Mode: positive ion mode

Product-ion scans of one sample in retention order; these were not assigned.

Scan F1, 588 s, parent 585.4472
strong (>30%): 585.450
medium (5-30%): 197.078
weak (<5%): 132.988 161.029 170.985 209.081 215.199 217.085 235.075 248.852 251.002 320.194 371.239 393.158 419.069 420.887 471.323 511.067 530.391 553.063 563.075 571.299

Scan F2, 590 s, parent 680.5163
strong (>30%): 680.518
medium (5-30%): 173.074 212.096 228.818 247.829 248.142 291.207 302.224 343.774 350.941 423.192 438.278 438.785 488.321 496.317 563.419 640.546 660.638 662.454 677.466 678.466 678.504

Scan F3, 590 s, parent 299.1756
strong (>30%): 299.179
medium (5-30%): 125.021 173.038 177.109 197.110 210.155 253.173 267.902 283.167 297.120 297.145
weak (<5%): 254.080

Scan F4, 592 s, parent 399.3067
strong (>30%): 399.307
medium (5-30%): 115.964 378.000 397.287
weak (<5%): 93.079 118.963 132.101 133.977 138.944 149.984 172.992 233.071 336.984 356.233 357.981 368.005 375.945 378.995 381.249 389.994 394.007 397.172

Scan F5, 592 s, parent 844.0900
strong (>30%): 844.092
medium (5-30%): 101.094 115.963 242.039 287.078 341.912 378.011 383.292 407.322 434.961 520.981 673.050 674.419 710.064 721.081 780.680 840.125 840.325 840.365 840.583 841.572 842.102

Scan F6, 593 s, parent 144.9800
strong (>30%): 121.966
medium (5-30%): 123.919 123.965 131.961 144.979
weak (<5%): 117.977 135.966

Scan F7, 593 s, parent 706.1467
strong (>30%): 706.147
medium (5-30%): 140.908 157.122 190.909 193.118 203.130 204.985 208.123 253.845 335.189 402.312 421.788 537.011 621.427 637.884 641.430 655.416 661.453 687.135 701.809 702.541 703.298

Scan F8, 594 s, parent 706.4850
strong (>30%): 706.482
medium (5-30%): 82.945 117.092 184.984 185.116 208.909 263.051 267.153 285.867 302.284 308.959 324.887 363.911 369.156 376.975 412.027 535.195 568.353 582.434 681.829 698.840 704.805

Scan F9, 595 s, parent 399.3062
strong (>30%): 399.308
medium (5-30%): 367.997 387.012 397.301
weak (<5%): 117.958 135.972 137.022 149.984 151.978 182.974 184.894 200.960 209.080 235.125 311.164 330.979 333.969 337.166 362.857 368.997 378.001 397.221

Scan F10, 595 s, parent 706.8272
strong (>30%): 135.125 175.120 190.901 191.899 227.815 255.156 269.121 291.270 301.134 302.206 316.964 325.218 336.807 344.906 350.224 371.077 379.268 535.366 537.113 585.361 686.799 704.514

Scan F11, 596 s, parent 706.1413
strong (>30%): 129.055 147.098 169.048 255.111 291.853 330.085 331.170 356.871 389.261 392.052 468.316 518.915 622.969 687.989 702.736 703.047 703.429 703.516 703.583 703.814 704.475 704.524

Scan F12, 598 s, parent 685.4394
strong (>30%): 685.439
medium (5-30%): 117.090 173.081 174.993 219.101 269.135 348.999 352.135 366.210 380.997 382.007 435.294 452.952 467.191 626.392 681.781 682.000 682.033 682.830 683.436
weak (<5%): 106.970 293.192

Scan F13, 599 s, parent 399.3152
strong (>30%): 117.961 176.080 270.916 368.009 397.291
medium (5-30%): 82.945 115.963 117.985 123.041 126.955 134.977 137.058 151.978 171.101 171.940 248.917 267.931 290.924 326.974 352.678 357.997 368.999

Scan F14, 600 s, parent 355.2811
strong (>30%): 355.283
medium (5-30%): 271.003 300.165 353.157 353.232 353.266
weak (<5%): 184.934 352.211

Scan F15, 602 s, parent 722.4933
strong (>30%): 685.436
medium (5-30%): 439.196 495.260 551.330 607.400 663.453 664.456 686.443
weak (<5%): 327.083 343.902 383.140 440.225 496.270 552.329 608.390 685.101 706.822

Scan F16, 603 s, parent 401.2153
strong (>30%): 399.312
medium (5-30%): 115.965 123.119 352.680 354.180 368.994 377.996 391.210
weak (<5%): 117.956 144.967 154.018 208.916 233.008 266.034 291.089 311.940 347.991 353.167 354.673 378.993 389.706 399.193

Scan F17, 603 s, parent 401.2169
strong (>30%): 399.309
medium (5-30%): 118.091 148.959 256.126 282.090 332.968 344.669 352.677 353.675 354.162 378.000 389.715
weak (<5%): 125.020 235.092 257.014 277.964 292.001 307.967 341.209 354.191 391.222 401.221

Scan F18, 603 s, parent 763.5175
strong (>30%): 101.069
medium (5-30%): 102.067 139.073 157.057 165.010 190.897 206.134 209.000 226.048 251.067 305.172 426.819 521.613 598.891 621.190 623.481 706.150 717.403 760.536 761.057 761.238 761.541

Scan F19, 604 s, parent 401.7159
strong (>30%): 399.310
medium (5-30%): 115.961 117.960 149.988 173.083 349.989 352.673 353.177 353.679 358.993 360.206 377.995 379.047 388.002 395.957
weak (<5%): 177.981 233.016 281.141 296.975 357.997 391.211 399.784

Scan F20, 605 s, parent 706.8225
strong (>30%): 495.271 607.397 706.821
medium (5-30%): 137.056 155.078 244.162 267.181 283.268 305.154 331.220 368.995 369.283 387.231 439.206 471.398 608.407 619.417 659.012 663.455 664.448 703.815 704.430

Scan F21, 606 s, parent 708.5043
strong (>30%): 706.145 706.482 706.813
medium (5-30%): 113.065 235.176 313.225 439.212 481.306 495.267 507.332 551.337 563.002 607.394 663.458 664.455 689.224 701.873 705.479 706.359 706.602 706.654 706.969

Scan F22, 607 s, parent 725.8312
strong (>30%): 685.436 686.442
medium (5-30%): 663.449 687.450 725.825
weak (<5%): 383.139 439.216 495.282 496.272 497.270 607.393 608.394 664.449 686.297

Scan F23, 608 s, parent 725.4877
strong (>30%): 685.436 686.438
medium (5-30%): 495.262 663.453 687.442
weak (<5%): 115.076 117.091 192.070 203.054 221.057 251.027 292.307 307.137 327.086 328.083 383.142 440.205 503.322 551.320 607.383 664.448 704.463

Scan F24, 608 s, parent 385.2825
strong (>30%): 123.042 191.150 216.924 256.128 383.274 383.314
medium (5-30%): 121.064 132.966 137.062 172.034 173.077 210.968 225.148 246.858 315.199 380.972

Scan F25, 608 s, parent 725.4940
strong (>30%): 685.436 686.438
medium (5-30%): 439.201 495.275 551.328 663.456 687.452 688.445 723.044 725.505
weak (<5%): 289.164 311.346 409.262 441.303 496.276 505.342 607.396 664.462 685.348 722.228 723.491 723.883

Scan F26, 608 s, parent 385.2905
strong (>30%): 385.292
medium (5-30%): 137.061 382.807 383.271
weak (<5%): 80.949 95.088 100.112 211.096 217.040 219.066 244.104 249.152 273.029 317.007 317.179 319.024 338.871 382.974

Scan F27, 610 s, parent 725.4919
strong (>30%): 685.437 686.431 725.494
medium (5-30%): 115.076 157.102 179.033 252.828 281.138 323.091 365.192 383.147 409.745 554.363 588.122 656.915 687.441 719.167 720.097 722.508 723.083 723.420 723.603

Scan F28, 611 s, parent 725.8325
strong (>30%): 685.436 686.437 725.832
medium (5-30%): 175.126 248.167 260.943 277.063 321.066 356.067 394.859 399.959 495.256 497.264 562.044 627.574 663.443 664.442 667.593 685.306 686.378 723.101 723.972

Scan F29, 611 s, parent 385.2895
strong (>30%): 385.291
medium (5-30%): 216.918 311.151 313.148 323.224 341.167 383.274 383.314
weak (<5%): 82.948 85.100 123.035 156.007 165.088 173.027 179.070 196.066 253.831 320.045 337.852 338.334 381.305 383.150

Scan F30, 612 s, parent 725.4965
strong (>30%): 685.436 725.495
medium (5-30%): 175.027 175.122 237.118 275.181 289.100 354.992 380.243 393.211 485.049 526.897 583.368 686.442 720.352 721.519 722.476 722.817 723.366 723.415 723.478 723.892

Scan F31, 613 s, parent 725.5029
strong (>30%): 685.437 725.496
medium (5-30%): 80.948 117.089 217.103 233.178 267.193 323.158 325.226 387.170 401.231 409.767 629.913 684.971 686.437 687.445 701.046 719.218 722.511 723.299 723.504 723.848

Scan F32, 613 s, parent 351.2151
strong (>30%): 349.186 351.210
medium (5-30%): 98.980 153.064 174.999 194.116 202.138 218.129 223.096 293.134 304.961 333.170 349.143

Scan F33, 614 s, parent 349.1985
strong (>30%): 111.080 153.051 225.113 255.049 273.154 279.157 280.962 319.149 333.211 347.166 347.206

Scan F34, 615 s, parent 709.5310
strong (>30%): 709.530
medium (5-30%): 196.140 209.080 218.081 234.824 267.112 309.147 332.222 394.250 396.919 406.003 539.012 543.048 569.261 655.627 660.791 664.434 706.468 706.864 707.167 707.322 707.494

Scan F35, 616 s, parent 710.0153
strong (>30%): 186.126 188.022 209.084 258.164 266.112 282.074 342.946 356.985 357.152 375.167 384.406 406.810 460.975 466.348 604.062 607.398 616.388 627.013 706.142 706.842 707.172 707.324

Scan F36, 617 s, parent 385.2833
strong (>30%): 133.986 217.097 383.281
medium (5-30%): 124.070 132.989 173.067 191.102 203.082 212.040 268.116 274.128 282.080 315.018

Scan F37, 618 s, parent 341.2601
strong (>30%): 74.934 104.974 133.993 135.003 178.124 179.992 205.038 281.910 293.915 316.973 339.194 339.246 339.274

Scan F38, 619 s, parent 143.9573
strong (>30%): 121.966
medium (5-30%): 86.060 94.965 115.969 119.977 121.925 121.945 131.967
weak (<5%): 117.984

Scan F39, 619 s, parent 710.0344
strong (>30%): 710.031
medium (5-30%): 101.098 113.130 153.162 197.231 207.056 215.144 261.006 306.102 313.255 337.720 449.026 467.140 663.458 679.228 705.975 706.804 706.841 707.410 707.506 707.564 708.425

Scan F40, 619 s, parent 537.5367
strong (>30%): 282.281 299.306 537.539
medium (5-30%): 203.048 213.007 253.263 281.299 283.282 489.777 489.803
weak (<5%): 122.062 300.299 311.308 318.800 330.807 366.265 368.999 409.227 494.896 494.998 525.423 535.298

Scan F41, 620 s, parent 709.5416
strong (>30%): 709.532
medium (5-30%): 108.084 159.140 203.052 210.083 262.152 272.197 281.127 312.263 363.176 411.116 429.281 441.328 559.510 659.170 663.584 678.523 695.871 706.081 706.153 706.376 707.766

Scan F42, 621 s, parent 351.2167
strong (>30%): 349.185 351.213
medium (5-30%): 172.914 195.061 215.094 223.009 237.036 237.111 237.931 249.187 252.135 265.828 349.053
weak (<5%): 80.946 181.084 203.068 218.974 235.090

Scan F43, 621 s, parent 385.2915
strong (>30%): 385.293
medium (5-30%): 173.077 195.103 196.980 211.092 217.041 244.057 256.146 361.815 365.240 366.269 383.215 383.274 383.319
weak (<5%): 217.079 240.956 343.999

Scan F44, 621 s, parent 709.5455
strong (>30%): 709.535
medium (5-30%): 99.117 132.976 177.026 181.083 206.899 233.174 320.873 376.815 389.243 447.279 472.047 492.070 511.150 543.268 642.396 650.416 661.036 706.144 706.388 707.057 707.209

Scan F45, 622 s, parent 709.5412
strong (>30%): 709.533
medium (5-30%): 101.096 532.372 605.868 667.018 675.488 706.488 707.157 707.220 707.359
weak (<5%): 84.057 117.091 135.001 318.997 463.090 484.333 487.210 665.493 692.132 698.569 707.820 708.039

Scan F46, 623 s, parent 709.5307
strong (>30%): 709.536
medium (5-30%): 101.094 117.093 157.030 295.121 301.091 333.009 389.252 401.939 446.052 533.344 538.786 554.366 560.545 576.862 579.413 658.852 700.224 707.127 707.480 707.710 707.943

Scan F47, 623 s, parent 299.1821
strong (>30%): 299.181
medium (5-30%): 89.062 119.957 240.101 249.088 274.968 297.163 297.236
weak (<5%): 208.143 297.279

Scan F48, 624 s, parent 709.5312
strong (>30%): 709.530
medium (5-30%): 217.118 268.991 289.107 294.194 294.996 306.125 324.146 353.162 370.294 426.753 439.219 449.253 543.264 583.397 627.148 705.829 706.479 707.057 707.438 707.722
weak (<5%): 273.027

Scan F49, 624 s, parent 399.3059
strong (>30%): 399.309
weak (<5%): 115.960 153.980 159.981 185.883 203.959 209.070 219.089 278.989 296.981 329.203 329.998 331.959 332.960 340.164 373.941 378.007 394.989 397.146 397.181 397.202 397.241

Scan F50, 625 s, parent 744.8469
strong (>30%): 744.841
medium (5-30%): 90.976 120.943 158.120 207.063 207.175 311.266 317.110 350.242 356.093 375.231 429.197 517.349 528.748 563.086 597.316 705.831 710.006 720.811 737.846 741.507 742.855

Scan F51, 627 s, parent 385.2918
strong (>30%): 385.293
medium (5-30%): 383.272 383.315
weak (<5%): 80.944 109.105 154.958 166.062 204.992 216.936 219.096 237.001 237.129 241.100 249.040 249.078 300.996 311.947 315.192 343.212 361.967 372.221 383.206

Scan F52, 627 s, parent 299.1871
strong (>30%): 299.184
medium (5-30%): 86.003 90.974 129.983 135.004 174.977 198.102 217.098 220.004 228.050 258.887 297.129 297.200

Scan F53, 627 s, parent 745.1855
strong (>30%): 745.177
medium (5-30%): 81.032 117.101 186.133 397.769 398.964 433.942 441.871 489.037 511.052 581.937 603.428 613.392 723.496 725.504 728.487 741.335 741.543 743.188 743.395 743.514 743.571

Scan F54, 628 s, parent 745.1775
strong (>30%): 745.179
medium (5-30%): 176.137 227.060 267.849 305.880 381.202 425.009 425.178 435.706 453.740 465.014 554.367 565.356 575.296 619.022 671.012 679.482 706.021 742.179 742.385 742.844 743.281

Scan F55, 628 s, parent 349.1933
strong (>30%): 165.083 181.953 231.049 267.154 323.080 344.999 347.099 347.167 347.210
medium (5-30%): 104.990 135.001 263.123 347.137

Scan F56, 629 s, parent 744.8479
strong (>30%): 744.839
medium (5-30%): 108.087 159.142 197.075 231.062 249.100 261.147 272.152 285.854 315.204 325.155 349.202 379.135 425.173 431.290 560.308 567.874 573.280 597.823 699.984 703.233 710.556

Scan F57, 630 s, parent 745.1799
strong (>30%): 745.180
medium (5-30%): 80.948 133.087 149.095 165.100 184.891 217.102 258.162 325.214 407.011 437.223 438.298 461.232 497.200 563.817 630.175 709.534 710.461 729.459 742.514 743.025 743.196

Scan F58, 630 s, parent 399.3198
strong (>30%): 107.965 115.959 133.967 135.003 167.079 173.080 179.106 246.921 261.034 270.943 283.118 295.152 313.099 333.961 337.985 341.197 358.997 362.181 378.007 397.287 397.327
medium (5-30%): 368.007
